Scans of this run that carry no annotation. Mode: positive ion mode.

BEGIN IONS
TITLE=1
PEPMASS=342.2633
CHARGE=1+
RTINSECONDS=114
55.048 69
56.017 3
56.053 5
57.026 3
57.063 4
60.037 100
66.037 5
67.047 23
68.052 2
69.062 8
70.020 6
79.044 5
81.060 6
88.030 5
91.043 3
93.059 3
95.074 4
97.051 2
99.077 4
141.056 2
143.048 2
END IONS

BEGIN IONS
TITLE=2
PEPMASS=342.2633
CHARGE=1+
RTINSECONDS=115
55.048 91
56.049 5
57.066 6
60.038 100
65.033 3
67.046 14
69.064 11
70.019 7
70.065 3
71.075 3
79.045 9
80.055 2
81.061 7
83.067 3
84.037 5
88.029 9
91.045 4
93.061 3
117.045 3
END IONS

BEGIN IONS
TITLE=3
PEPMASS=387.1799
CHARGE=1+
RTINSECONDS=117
55.009 2
65.033 2
77.030 59
78.033 8
79.045 34
80.047 4
91.043 16
93.057 6
103.043 27
104.045 2
105.058 100
106.060 8
END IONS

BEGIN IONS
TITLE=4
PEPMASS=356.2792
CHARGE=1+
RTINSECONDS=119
53.035 6
55.048 49
56.043 14
57.028 6
57.063 10
60.038 100
61.039 3
67.047 15
69.024 2
69.061 12
74.052 7
77.030 2
78.035 3
79.046 9
81.061 11
88.029 6
95.073 3
96.997 2
132.995 2
END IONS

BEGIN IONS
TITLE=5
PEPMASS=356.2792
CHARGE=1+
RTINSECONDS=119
55.048 38
56.047 3
57.047 2
57.063 4
60.038 100
67.046 17
69.062 9
70.022 4
79.045 3
81.060 4
83.075 3
93.057 4
95.073 3
END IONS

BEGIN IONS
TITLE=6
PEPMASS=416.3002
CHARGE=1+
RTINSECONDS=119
55.048 29
56.044 100
57.028 18
57.046 6
57.064 2
67.046 12
69.025 3
69.063 3
74.052 60
79.043 3
81.060 13
83.039 2
84.035 6
91.046 2
93.058 3
102.041 3
112.031 3
121.085 3
285.090 2
314.040 2
END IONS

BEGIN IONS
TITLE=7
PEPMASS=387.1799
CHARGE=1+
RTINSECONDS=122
51.018 3
56.042 4
65.032 4
77.030 53
79.045 39
85.040 3
91.044 10
103.042 15
104.047 2
105.058 100
106.061 6
END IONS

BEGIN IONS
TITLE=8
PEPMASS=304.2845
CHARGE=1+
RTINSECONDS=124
53.034 6
54.028 14
55.047 22
55.987 2
56.043 100
57.064 30
58.060 26
74.051 4
88.066 18
89.067 13
90.043 3
94.053 10
118.070 5
203.054 11
END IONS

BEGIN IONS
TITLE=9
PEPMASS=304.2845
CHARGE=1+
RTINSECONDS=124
54.029 2
55.051 5
56.043 70
57.063 100
58.059 17
71.077 16
88.065 36
96.068 4
147.085 6
250.008 4
END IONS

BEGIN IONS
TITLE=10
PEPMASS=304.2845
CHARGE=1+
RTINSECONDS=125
56.043 100
57.062 64
58.067 31
60.985 10
67.046 8
70.058 5
74.052 51
88.065 63
91.042 9
110.040 32
END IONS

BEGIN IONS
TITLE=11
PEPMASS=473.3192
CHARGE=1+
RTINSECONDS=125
55.047 7
56.043 19
57.046 2
57.062 6
67.046 3
69.064 3
83.073 2
84.034 100
85.019 4
85.038 5
86.086 11
95.075 2
102.044 7
END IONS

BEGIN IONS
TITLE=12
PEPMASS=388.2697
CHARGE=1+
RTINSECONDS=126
55.010 2
55.048 56
56.043 38
57.063 10
59.044 2
60.038 3
67.047 9
68.049 2
69.062 14
74.050 2
77.031 8
78.031 3
79.043 5
83.076 4
84.035 100
85.016 2
85.038 8
89.012 2
93.057 3
102.041 6
103.037 2
105.059 3
333.059 2
379.382 3
END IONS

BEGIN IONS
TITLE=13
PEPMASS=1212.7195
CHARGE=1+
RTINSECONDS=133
320.227 3
391.266 11
431.235 16
432.227 2
463.246 6
464.245 3
481.265 3
562.306 2
594.345 4
595.332 3
634.310 2
661.438 2
661.478 2
662.455 3
706.456 4
707.422 2
716.492 2
717.406 2
732.484 9
733.488 3
759.406 2
804.472 37
805.471 19
806.466 6
807.482 2
822.481 2
871.497 30
872.511 11
873.487 3
873.523 4
1042.554 3
1043.555 2
1048.650 3
1049.638 5
1050.642 3
1212.719 100
END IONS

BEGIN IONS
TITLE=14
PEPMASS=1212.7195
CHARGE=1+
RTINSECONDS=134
152.031 2
267.160 2
320.234 4
365.243 4
391.264 10
392.266 5
431.237 9
440.165 2
463.244 8
464.246 2
465.262 2
562.370 2
573.299 2
594.341 2
634.288 3
661.442 3
662.444 2
706.463 2
707.468 2
732.480 11
733.495 5
804.467 37
805.470 12
806.468 2
822.465 2
871.493 26
872.495 13
873.491 4
878.470 2
889.566 2
935.552 2
1001.538 2
1042.546 5
1048.641 3
1194.708 3
1212.718 100
END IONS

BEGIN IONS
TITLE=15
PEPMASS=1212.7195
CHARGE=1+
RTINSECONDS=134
85.030 3
86.094 4
237.084 3
320.229 3
365.238 3
375.272 6
376.266 8
391.199 3
391.264 23
392.264 5
402.234 2
431.235 19
432.235 4
463.252 11
634.306 3
645.463 3
661.443 5
690.451 2
706.463 5
707.427 4
707.453 3
709.415 3
732.478 20
733.488 7
786.448 3
804.468 28
805.459 21
805.500 8
806.468 6
871.496 24
872.496 12
873.501 14
1048.626 4
1049.658 4
1195.698 3
1212.715 100
END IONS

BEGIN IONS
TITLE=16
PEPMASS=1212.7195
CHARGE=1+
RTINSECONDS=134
220.084 9
248.165 6
365.240 12
375.275 5
391.266 20
431.237 19
463.250 11
464.249 6
464.267 7
481.256 10
491.289 6
562.368 6
610.286 4
634.308 7
661.452 8
706.470 10
707.443 7
732.485 17
733.485 6
804.461 60
805.344 6
805.470 24
806.466 5
806.536 4
871.490 44
872.491 13
873.496 14
875.473 3
878.473 5
917.525 4
935.546 4
1042.503 4
1042.548 3
1048.652 5
1049.632 7
1212.713 100
END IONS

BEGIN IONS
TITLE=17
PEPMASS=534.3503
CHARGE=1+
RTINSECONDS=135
70.061 71
79.017 24
94.061 100
95.081 17
99.046 27
100.058 34
121.047 23
126.091 13
137.063 20
144.958 40
147.051 28
150.087 34
159.099 13
161.079 14
201.086 22
221.984 6
240.094 20
350.242 13
373.170 19
434.165 22
END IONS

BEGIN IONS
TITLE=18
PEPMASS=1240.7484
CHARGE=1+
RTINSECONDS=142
122.096 5
159.091 3
276.160 3
320.223 5
365.251 5
391.262 11
392.282 3
431.232 10
463.247 13
464.250 5
635.314 2
655.333 2
689.482 6
702.345 2
707.419 5
716.485 3
734.501 3
760.515 9
760.558 4
761.511 4
762.498 3
832.497 37
833.504 17
834.524 4
850.524 2
871.491 23
872.496 14
872.549 7
873.490 3
964.581 4
1042.539 3
1043.526 5
1044.541 4
1076.658 4
1077.686 4
1240.744 100
END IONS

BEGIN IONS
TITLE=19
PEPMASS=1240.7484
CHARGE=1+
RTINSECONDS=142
97.045 8
156.028 4
320.230 4
366.231 4
391.265 14
392.286 4
431.229 16
432.229 4
463.246 11
481.256 3
590.398 3
594.355 3
707.425 4
708.424 5
716.484 4
736.520 3
760.502 11
760.531 7
761.514 8
763.474 4
832.488 52
833.495 14
834.500 8
837.451 5
871.495 40
872.502 12
1042.538 7
1042.573 5
1043.537 3
1076.641 3
1076.685 3
1076.730 5
1077.658 5
1222.720 4
1223.723 4
1240.743 100
END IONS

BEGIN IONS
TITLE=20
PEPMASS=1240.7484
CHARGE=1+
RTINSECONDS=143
304.174 4
320.234 6
328.191 4
391.258 6
392.226 4
392.264 8
431.233 14
432.217 6
463.254 8
464.272 5
477.254 6
495.172 4
505.336 4
520.293 6
594.343 4
635.304 4
689.467 4
689.490 6
742.477 5
760.512 18
761.506 10
762.512 4
788.490 5
832.495 38
833.493 25
834.496 7
834.520 9
835.517 10
871.494 35
872.495 16
873.500 5
878.485 5
1043.543 4
1044.526 4
1077.674 4
1240.747 100
END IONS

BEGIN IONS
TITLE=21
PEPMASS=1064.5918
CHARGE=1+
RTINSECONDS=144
138.059 6
290.187 16
335.215 7
361.217 10
433.206 8
451.217 6
481.249 7
514.310 7
535.249 7
564.301 15
565.301 9
591.381 7
613.382 8
677.375 16
678.371 13
678.397 8
684.422 12
685.437 8
756.414 20
757.417 7
758.418 9
774.409 19
887.499 29
888.509 13
889.523 6
914.527 8
914.574 8
915.528 7
915.571 8
928.618 10
930.525 19
931.530 10
1000.590 100
1001.599 77
1002.600 17
1003.588 7
END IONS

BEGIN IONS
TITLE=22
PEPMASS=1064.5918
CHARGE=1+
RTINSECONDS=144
290.179 9
300.154 8
335.212 7
336.214 9
361.222 15
451.218 9
488.297 7
564.297 8
565.294 11
633.387 6
677.378 18
678.384 7
684.425 15
684.451 12
713.415 8
756.415 18
757.408 8
774.425 6
790.388 7
831.523 7
832.492 6
858.473 7
887.507 13
888.498 14
888.539 10
889.499 8
902.498 6
914.546 16
915.565 7
928.598 10
930.513 13
1000.587 100
1000.689 7
1001.588 90
1002.586 39
1003.602 7
END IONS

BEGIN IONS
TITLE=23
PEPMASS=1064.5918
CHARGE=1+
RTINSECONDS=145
191.113 9
290.186 11
335.202 11
361.224 18
433.196 10
451.209 10
481.258 10
507.299 14
564.295 26
613.385 15
614.394 11
649.345 9
659.404 17
663.371 14
677.382 33
684.420 17
685.433 12
698.444 10
703.389 11
756.399 21
756.434 9
757.422 10
774.412 11
858.508 11
887.493 25
887.539 12
888.511 12
902.525 16
914.557 16
915.544 18
930.505 14
931.478 14
958.544 11
1000.592 100
1001.597 79
1002.597 30
END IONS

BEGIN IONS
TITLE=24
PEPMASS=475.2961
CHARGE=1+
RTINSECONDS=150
51.031 5
55.064 5
57.080 100
58.085 6
69.081 2
77.051 43
78.055 6
91.069 21
92.073 3
95.065 5
104.079 3
105.087 4
117.088 4
119.105 4
128.086 3
132.120 6
152.089 4
153.093 16
157.032 2
175.045 15
215.063 4
251.088 17
252.096 4
END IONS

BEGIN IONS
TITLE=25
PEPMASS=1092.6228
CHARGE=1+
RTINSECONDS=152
199.178 4
234.110 4
332.221 4
361.210 9
433.197 7
451.210 4
452.208 3
481.258 7
522.258 3
564.298 8
590.394 5
677.376 13
678.383 5
679.378 3
712.449 17
713.487 3
784.438 11
785.452 3
786.448 7
802.463 6
858.522 6
915.534 9
916.530 7
942.585 7
944.584 5
956.615 4
957.639 5
958.517 4
958.561 4
959.533 6
1000.611 4
1028.620 100
1029.618 71
1030.634 19
1031.625 8
1031.673 3
END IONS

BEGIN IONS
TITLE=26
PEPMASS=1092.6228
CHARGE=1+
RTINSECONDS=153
86.095 18
102.053 4
211.175 5
227.179 6
267.160 7
292.133 6
335.194 5
342.226 9
352.238 5
362.218 4
378.151 6
390.221 6
433.207 7
451.210 5
481.264 6
563.321 6
564.289 9
677.375 13
687.415 6
712.450 13
784.441 12
785.449 9
860.586 4
915.520 12
915.552 9
916.533 8
917.586 5
942.584 10
943.576 12
956.628 4
958.537 6
959.532 6
1028.621 100
1029.622 94
1030.624 34
1031.619 6
END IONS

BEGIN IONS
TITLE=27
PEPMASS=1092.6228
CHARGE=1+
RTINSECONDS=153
86.095 23
112.113 4
227.168 10
229.115 4
267.167 8
290.181 8
306.200 4
328.176 5
342.224 14
433.204 11
434.198 5
441.259 6
455.298 5
455.315 5
564.292 18
641.411 5
677.376 25
678.381 11
686.433 4
712.452 6
712.492 6
713.460 6
784.442 15
785.443 12
786.433 4
915.530 17
916.523 13
942.567 11
942.595 9
943.585 6
958.541 7
959.545 5
1028.620 100
1029.616 74
1030.624 26
1031.634 5
END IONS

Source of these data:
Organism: Antarctic bacteria
MS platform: Agilent QTOF
Preparation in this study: In situ ethyl acetate extraction of 7-day cultures at 15 °C, dried, resuspended in methanol; 1 µL on Zorbax C8 RRHD column, water/acetonitrile gradient, Agilent QTOF MS/MS at 20 eV.
This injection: medium: M2
Study: Genomic and metabolomic analysis of Antarctic bacteria revealed culture and elicitation conditions for the production of antimicrobial compounds
MassIVE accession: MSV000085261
